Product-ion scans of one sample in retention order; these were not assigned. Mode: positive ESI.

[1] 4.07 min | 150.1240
strong (>30%): 150.1226 135.0980
medium (5-30%): 134.0880
weak (<5%): 120.0749

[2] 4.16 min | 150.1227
strong (>30%): 150.1217 135.0970
medium (5-30%): 136.0984 134.0908
weak (<5%): 120.0695 122.0898

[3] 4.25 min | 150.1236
strong (>30%): 150.1230 135.0975
medium (5-30%): 136.1021 134.0891
weak (<5%): 120.0697

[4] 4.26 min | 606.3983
strong (>30%): 606.3937
medium (5-30%): 603.4398
weak (<5%): 604.3721 568.0350 603.3129 567.4190

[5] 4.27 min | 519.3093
strong (>30%): 519.3055
medium (5-30%): 463.2514
weak (<5%): 516.2854 464.2301 443.0247 368.3431 202.1032 243.1278 448.1890 516.8156

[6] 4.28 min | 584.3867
strong (>30%): 584.3820
weak (<5%): 519.3061 535.4126 543.1694 554.3688 582.3593 581.3599 582.6945 361.8702

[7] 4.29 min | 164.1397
strong (>30%): 164.1362
medium (5-30%): 135.0999 149.1124 148.1053 134.0854 147.0797

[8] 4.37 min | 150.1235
strong (>30%): 150.1226 135.0967
medium (5-30%): 134.0902 136.1001
weak (<5%): 120.0698

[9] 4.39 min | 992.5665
strong (>30%): 519.2592
medium (5-30%): 520.2657 496.2942 497.2873
weak (<5%): 521.2552

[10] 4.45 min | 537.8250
strong (>30%): 497.2781 537.8228 488.2870 498.2848
medium (5-30%): 386.7481 488.7949 441.2173 362.2030 422.7426 496.2980 423.2450 431.7500 442.2132 479.2782

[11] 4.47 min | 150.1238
strong (>30%): 150.1215 135.0967
medium (5-30%): 136.1000 134.0898

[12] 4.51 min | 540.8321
strong (>30%): 497.2742 498.2810 537.8268
medium (5-30%): 538.3338 441.2125 538.8203 480.2722 488.2770 488.7849 499.2723 495.2587 422.7354 538.6580 480.9989

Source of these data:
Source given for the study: Multiple
Instrument: micrOTOF-Q II
Preparation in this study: Ethyl acetate extracts of isolate cultures; LC-MS on micrOTOF-Q II.
Sample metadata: strain: isolate 211; extract: ethyl acetate
